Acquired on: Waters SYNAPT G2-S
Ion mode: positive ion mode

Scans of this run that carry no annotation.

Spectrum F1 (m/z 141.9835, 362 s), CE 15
m=100.9568;h=44,m=115.0571;h=100

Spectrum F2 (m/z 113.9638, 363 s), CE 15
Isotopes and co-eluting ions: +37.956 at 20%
m=103.6335;h=100

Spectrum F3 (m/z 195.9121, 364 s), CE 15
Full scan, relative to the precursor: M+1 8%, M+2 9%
m=72.9373;h=39,m=74.0964;h=72,m=115.9642;h=35,m=117.9365;h=48,m=128.1121;h=54,m=130.1588;h=43,m=133.9021;h=46,m=138.9520;h=58,m=142.0760;h=33,m=155.0832;h=30,m=156.9601;h=43,m=167.0024;h=100,m=172.8033;h=72,m=176.1346;h=74,m=177.0696;h=57,m=178.8949;h=70,m=180.0779;h=61

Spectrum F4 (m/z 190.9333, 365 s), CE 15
m=105.9642;h=17,m=107.0498;h=17,m=131.0502;h=35,m=132.9033;h=80,m=135.1680;h=53,m=143.9399;h=100,m=145.0519;h=40,m=146.0624;h=31,m=146.0704;h=45,m=151.9056;h=42,m=152.0621;h=24,m=159.0120;h=88,m=173.0301;h=35,m=173.9283;h=30,m=177.0201;h=25,m=178.0734;h=17,m=190.9328;h=22

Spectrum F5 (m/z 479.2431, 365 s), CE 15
m=143.0946;h=47,m=157.1017;h=79,m=163.0724;h=67,m=207.0475;h=37,m=235.1455;h=63,m=246.8461;h=57,m=247.1170;h=39,m=269.1937;h=63,m=282.2333;h=38,m=287.1489;h=41,m=311.8187;h=42,m=313.0588;h=41,m=319.2389;h=46,m=333.1903;h=48,m=334.1429;h=41,m=336.2415;h=52,m=404.3650;h=44,m=479.2388;h=100

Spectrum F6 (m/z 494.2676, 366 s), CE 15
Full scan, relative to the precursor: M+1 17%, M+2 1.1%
m=64.0369;h=1,m=297.9442;h=1,m=311.1164;h=1,m=321.6661;h=1,m=339.0165;h=1,m=427.8669;h=1,m=486.0134;h=1,m=494.2671;h=100

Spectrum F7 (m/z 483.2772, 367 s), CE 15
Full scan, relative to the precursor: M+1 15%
m=81.0694;h=67,m=119.0869;h=99,m=149.1092;h=70,m=151.0737;h=90,m=157.1050;h=54,m=161.0941;h=71,m=166.0865;h=94,m=199.1197;h=81,m=214.8334;h=93,m=242.0034;h=57,m=295.8290;h=70,m=329.2102;h=87,m=341.1808;h=57,m=385.8159;h=74,m=449.2334;h=73,m=450.1233;h=100,m=460.2358;h=63,m=467.9011;h=66

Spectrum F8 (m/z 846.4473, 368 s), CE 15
m=251.1175;h=48,m=424.7072;h=61,m=503.6631;h=43,m=645.0111;h=49,m=722.7367;h=100,m=731.9419;h=47,m=750.6099;h=49,m=775.7840;h=55,m=776.4386;h=46,m=777.7874;h=53,m=786.0865;h=62,m=791.3218;h=48,m=813.2551;h=52,m=816.0244;h=52,m=824.9055;h=53,m=827.3994;h=44,m=835.2260;h=90,m=842.4354;h=56

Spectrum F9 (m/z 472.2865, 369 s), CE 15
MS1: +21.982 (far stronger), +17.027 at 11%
m=84.0436;h=71,m=121.1029;h=62,m=174.1330;h=71,m=198.0824;h=88,m=211.8723;h=39,m=215.9324;h=42,m=228.1567;h=100,m=236.1545;h=43,m=238.0465;h=51,m=280.1092;h=65,m=317.1803;h=58,m=328.2925;h=56,m=336.2059;h=98,m=363.2759;h=51,m=386.7749;h=70,m=391.7714;h=43,m=439.7238;h=65,m=453.3053;h=55

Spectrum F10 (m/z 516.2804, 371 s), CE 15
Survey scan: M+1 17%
m=57.8921;h=2,m=126.0229;h=1,m=132.1512;h=1,m=182.0079;h=1,m=219.0505;h=1,m=228.8982;h=1,m=326.2772;h=1,m=352.8310;h=1,m=353.3084;h=1,m=361.0292;h=1,m=362.4477;h=1,m=365.8016;h=1,m=381.2788;h=1,m=408.3510;h=1,m=417.1425;h=1,m=428.3168;h=1,m=442.5001;h=1,m=516.2802;h=100

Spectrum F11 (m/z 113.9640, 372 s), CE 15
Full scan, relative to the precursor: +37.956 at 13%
m=70.4695;h=100,m=85.7196;h=100

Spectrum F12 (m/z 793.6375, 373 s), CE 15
m=129.0682;h=26,m=260.9500;h=31,m=321.2031;h=26,m=402.1957;h=26,m=471.2824;h=27,m=609.0071;h=62,m=657.8727;h=29,m=688.2769;h=27,m=691.0322;h=55,m=692.3710;h=64,m=740.0811;h=31,m=744.3891;h=32,m=753.0839;h=32,m=753.5217;h=100,m=768.1743;h=43,m=777.4431;h=59,m=781.9387;h=68,m=788.7491;h=36
